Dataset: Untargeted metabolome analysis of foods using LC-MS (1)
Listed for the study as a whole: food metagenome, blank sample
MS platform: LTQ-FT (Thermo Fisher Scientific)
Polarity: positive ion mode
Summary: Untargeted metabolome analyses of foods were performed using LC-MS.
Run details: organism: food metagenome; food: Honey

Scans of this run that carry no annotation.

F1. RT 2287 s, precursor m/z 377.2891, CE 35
136.105 = 9
152.979 = 57
216.198 = 4
224.791 = 5
227.944 = 30
237.048 = 15
242.900 = 40
251.303 = 6
266.107 = 12
273.124 = 31
282.728 = 100
302.263 = 16
307.984 = 12
314.787 = 19
330.332 = 11
341.809 = 13
347.288 = 9
359.134 = 63

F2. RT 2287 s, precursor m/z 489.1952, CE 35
165.050 = 9
182.969 = 22
200.829 = 9
222.036 = 3
235.078 = 2
245.058 = 4
247.063 = 2
263.143 = 3
278.692 = 5
291.093 = 41
301.197 = 3
309.110 = 58
324.096 = 3
327.095 = 100
345.240 = 59
367.343 = 2
394.801 = 2
399.271 = 4
417.161 = 2
435.192 = 12
443.022 = 12
445.532 = 4
453.148 = 55
457.208 = 2
471.324 = 80
472.466 = 3
480.017 = 3

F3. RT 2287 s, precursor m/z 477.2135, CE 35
268.139 = 2
270.994 = 6
289.071 = 32
297.184 = 5
314.283 = 4
350.807 = 3
362.214 = 2
386.684 = 6
415.257 = 3
417.030 = 4
431.161 = 100
449.507 = 3
457.966 = 14
459.174 = 44
460.180 = 14
467.784 = 4

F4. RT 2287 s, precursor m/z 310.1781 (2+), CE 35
135.095 = 5
152.992 = 29
170.897 = 4
197.981 = 16
206.893 = 8
216.040 = 18
292.048 = 14
301.006 = 61
395.182 = 2
413.208 = 14
431.172 = 100

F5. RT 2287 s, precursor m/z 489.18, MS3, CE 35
139.994 = 7
182.769 = 20
220.987 = 5
253.208 = 7
272.526 = 9
278.499 = 7
285.298 = 4
291.185 = 47
300.278 = 4
309.191 = 35
327.033 = 48
332.174 = 3
339.514 = 4
345.176 = 7
355.584 = 4
361.413 = 3
387.054 = 7
417.274 = 7
435.203 = 19
446.343 = 16
453.229 = 8
471.137 = 100
471.765 = 5

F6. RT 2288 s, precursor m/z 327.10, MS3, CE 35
126.890 = 13
137.215 = 5
143.288 = 7
154.983 = 8
161.170 = 4
165.062 = 28
182.960 = 42
200.992 = 2
219.321 = 5
225.163 = 5
248.422 = 3
263.021 = 5
278.738 = 14
281.127 = 5
291.182 = 26
309.240 = 100

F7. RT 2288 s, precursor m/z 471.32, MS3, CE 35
154.988 = 19
164.979 = 13
183.103 = 42
193.264 = 34
235.094 = 30
253.948 = 16
273.449 = 21
280.877 = 10
291.129 = 29
308.966 = 30
326.991 = 61
374.612 = 26
381.132 = 15
392.973 = 9
435.380 = 20
443.569 = 22
452.907 = 100
453.596 = 89

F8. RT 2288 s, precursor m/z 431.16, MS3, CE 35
152.918 = 9
225.051 = 32
243.056 = 37
260.922 = 10
307.383 = 3
324.855 = 5
359.143 = 4
377.242 = 47
395.208 = 96
411.233 = 7
413.269 = 100

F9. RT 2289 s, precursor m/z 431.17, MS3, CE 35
207.231 = 4
225.042 = 20
243.034 = 39
260.932 = 15
324.943 = 5
377.226 = 43
395.126 = 73
411.331 = 4
413.225 = 100

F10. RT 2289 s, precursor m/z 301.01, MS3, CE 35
153.055 = 19
153.833 = 3
197.951 = 100
206.976 = 33
215.859 = 23
274.019 = 2
283.042 = 12
292.127 = 59

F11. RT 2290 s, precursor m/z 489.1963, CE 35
165.016 = 6
183.003 = 27
200.970 = 10
206.828 = 2
235.111 = 2
245.145 = 4
255.089 = 3
262.911 = 4
278.808 = 3
290.962 = 35
301.092 = 6
309.201 = 68
327.179 = 100
345.077 = 55
353.154 = 2
373.159 = 3
389.181 = 2
399.159 = 9
425.652 = 3
435.289 = 21
453.099 = 58
470.053 = 12
471.219 = 87
472.409 = 3
480.178 = 2

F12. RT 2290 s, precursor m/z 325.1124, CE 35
144.978 = 7
162.873 = 10
178.007 = 6
179.138 = 4
185.187 = 5
199.124 = 5
202.078 = 5
203.149 = 16
204.242 = 3
206.107 = 10
207.155 = 3
216.984 = 3
220.182 = 7
228.281 = 3
238.189 = 3
250.289 = 4
253.007 = 4
258.233 = 5
258.930 = 6
262.182 = 5
268.139 = 100
269.155 = 30
271.041 = 19
278.120 = 3
279.094 = 4
280.299 = 9
289.046 = 70
307.221 = 13

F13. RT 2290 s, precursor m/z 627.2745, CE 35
188.101 = 16
205.025 = 5
217.015 = 11
261.034 = 94
273.312 = 6
295.128 = 5
330.927 = 7
349.181 = 7
380.192 = 14
400.204 = 6
402.179 = 5
427.366 = 5
429.276 = 7
438.402 = 9
446.462 = 10
447.344 = 10
465.489 = 10
499.290 = 9
546.091 = 6
581.247 = 5
583.032 = 7
590.248 = 18
591.245 = 31
599.994 = 13
608.394 = 72
609.375 = 100
610.676 = 5
615.791 = 6

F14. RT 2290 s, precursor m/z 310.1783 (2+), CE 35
135.107 = 5
153.074 = 32
170.737 = 4
197.996 = 18
206.860 = 6
216.073 = 26
283.165 = 3
292.066 = 18
301.013 = 66
395.246 = 3
413.166 = 16
431.156 = 100
432.237 = 2

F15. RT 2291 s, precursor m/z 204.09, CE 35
95.899 = 29
113.967 = 50
126.030 = 22
137.899 = 43
149.974 = 5
155.976 = 29
168.013 = 100
186.086 = 43

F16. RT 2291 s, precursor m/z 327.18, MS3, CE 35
119.167 = 3
126.959 = 10
137.187 = 6
146.905 = 4
154.893 = 9
165.042 = 24
183.065 = 33
200.846 = 3
235.003 = 9
237.017 = 3
245.001 = 2
249.269 = 6
273.025 = 4
277.767 = 2
278.687 = 3
291.074 = 15
309.136 = 100
310.297 = 18

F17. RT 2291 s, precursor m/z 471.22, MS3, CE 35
155.207 = 5
165.009 = 11
183.176 = 20
191.410 = 3
192.944 = 4
209.010 = 10
221.321 = 14
235.337 = 4
255.206 = 3
267.400 = 8
283.071 = 8
291.153 = 23
307.291 = 16
309.164 = 100
327.157 = 43
339.170 = 39
345.245 = 9
359.296 = 7
372.084 = 8
381.421 = 22
405.415 = 8
411.119 = 11
423.161 = 12
427.175 = 8
435.400 = 13
443.198 = 8
453.231 = 92

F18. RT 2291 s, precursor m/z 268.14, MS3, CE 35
212.042 = 100
252.159 = 7

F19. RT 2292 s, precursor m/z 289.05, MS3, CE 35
111.142 = 28
120.778 = 7
122.947 = 25
144.915 = 11
146.961 = 8
155.130 = 13
163.020 = 26
173.159 = 18
183.069 = 10
195.183 = 14
204.983 = 56
210.785 = 7
222.602 = 14
225.169 = 9
240.542 = 17
243.114 = 96
245.245 = 27
247.076 = 51
252.867 = 99
253.724 = 18
268.312 = 10
271.159 = 100

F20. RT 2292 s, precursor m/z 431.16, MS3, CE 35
225.024 = 16
243.069 = 40
261.014 = 6
289.280 = 2
297.386 = 2
307.178 = 2
330.940 = 2
377.280 = 50
394.666 = 8
395.276 = 66
411.141 = 6
413.167 = 100

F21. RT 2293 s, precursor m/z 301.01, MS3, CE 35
153.123 = 31
170.565 = 10
198.035 = 100
199.734 = 2
206.917 = 42
215.915 = 43
283.014 = 7
292.068 = 69
293.251 = 4

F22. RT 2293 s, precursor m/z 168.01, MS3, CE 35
98.229 = 2
109.961 = 100
121.969 = 9
126.077 = 81
126.930 = 5
137.927 = 23
149.932 = 85

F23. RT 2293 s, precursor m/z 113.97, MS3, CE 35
95.920 = 100

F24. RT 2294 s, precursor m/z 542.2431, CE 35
362.957 = 6
389.145 = 2
453.097 = 3
469.575 = 4
471.025 = 7
479.334 = 3
489.064 = 46
506.381 = 16
507.117 = 100
524.184 = 10

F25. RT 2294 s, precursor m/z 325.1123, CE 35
127.004 = 3
145.049 = 3
162.968 = 9
185.128 = 2
199.014 = 2
203.053 = 3
206.021 = 3
217.060 = 2
252.910 = 4
259.088 = 8
268.194 = 100
269.137 = 28
271.067 = 17
279.245 = 3
288.835 = 68
306.361 = 2
307.091 = 10

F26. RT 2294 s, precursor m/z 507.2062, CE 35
262.958 = 2
290.964 = 5
309.171 = 12
327.375 = 7
345.278 = 12
382.947 = 2
391.904 = 2
402.478 = 3
417.199 = 2
435.302 = 3
453.009 = 9
470.445 = 6
471.282 = 16
489.134 = 100
497.679 = 4

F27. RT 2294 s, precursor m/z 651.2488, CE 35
205.144 = 9
300.900 = 11
309.093 = 42
327.103 = 34
343.071 = 11
344.934 = 7
394.022 = 8
435.296 = 7
453.203 = 55
470.179 = 7
471.290 = 22
489.016 = 95
499.509 = 11
514.548 = 10
526.526 = 9
561.003 = 43
566.428 = 9
579.177 = 25
590.563 = 8
596.614 = 14
609.660 = 13
614.204 = 27
615.582 = 20
623.470 = 10
630.210 = 7
632.324 = 39
633.362 = 100
641.300 = 18

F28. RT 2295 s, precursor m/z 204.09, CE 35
95.966 = 18
97.023 = 2
113.912 = 64
125.913 = 21
126.911 = 2
137.969 = 27
143.937 = 11
145.097 = 2
150.015 = 9
155.939 = 22
162.014 = 3
167.921 = 100
186.024 = 42
195.092 = 11

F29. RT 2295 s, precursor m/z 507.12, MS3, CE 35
182.494 = 10
235.262 = 8
308.916 = 7
344.702 = 11
488.839 = 100

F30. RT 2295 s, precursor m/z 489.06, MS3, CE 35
182.663 = 11
201.026 = 23
234.933 = 13
279.100 = 12
291.472 = 46
309.391 = 72
327.228 = 100
345.521 = 23
416.982 = 20
453.306 = 39
